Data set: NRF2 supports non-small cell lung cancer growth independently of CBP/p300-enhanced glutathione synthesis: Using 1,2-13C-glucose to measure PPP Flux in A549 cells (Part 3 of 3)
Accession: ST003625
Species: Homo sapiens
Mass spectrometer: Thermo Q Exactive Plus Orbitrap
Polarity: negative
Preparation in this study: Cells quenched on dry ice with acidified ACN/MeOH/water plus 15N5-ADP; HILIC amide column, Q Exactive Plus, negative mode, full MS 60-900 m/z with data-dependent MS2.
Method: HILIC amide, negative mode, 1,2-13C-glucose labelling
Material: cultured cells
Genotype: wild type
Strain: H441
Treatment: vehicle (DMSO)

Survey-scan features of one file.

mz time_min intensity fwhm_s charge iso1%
84.950 12.75 1.8e6 2 - -
134.046 12.75 1.1e6 9 - -
91.030 12.75 1.1e6 2 - -
96.968 12.76 1.4e6 6 - -
91.030 12.77 1.2e6 4 - -
116.927 12.79 1.4e6 2 - -
96.968 12.79 1.4e6 3 - -
127.000 12.79 1.5e6 8 - -
119.034 12.79 7.7e5 5 1 7
61.987 12.81 3.2e6 3 - -
116.927 12.82 1.4e6 2 - -
119.034 12.82 8.1e5 2 - -
96.968 12.83 1.3e6 3 - -
89.023 12.83 2.3e6 6 - -
116.927 12.84 1.6e6 2 - -
119.034 12.85 8.4e5 2 - -
134.046 12.85 1.1e6 2 - -
311.169 12.86 7.6e5 3 1 16
84.950 12.87 1.9e6 3 - -
325.185 12.87 8.5e5 3 1 21
61.987 12.87 3.3e6 4 - -
116.927 12.88 1.8e6 5 - -
112.984 12.88 5.5e5 75 - -
339.200 12.88 6.3e5 3 1 22
116.933 12.89 4.6e5 4 - -
346.260 12.89 4.5e5 5 1 22
84.950 12.90 1.9e6 5 - -
256.236 12.90 5.7e5 4 1 11
116.933 12.91 6.1e5 1 - -
61.987 12.92 3.5e6 3 - -
119.034 12.92 7.8e5 2 - -
111.019 12.92 8.6e5 4 - -
283.264 12.93 4.1e6 5 1 21
116.927 12.93 1.8e6 1 - -
133.013 12.95 1.1e6 4 - -
119.034 12.95 7.6e5 4 - -
116.933 12.96 8.6e5 4 - -
111.019 12.97 8.1e5 1 - -
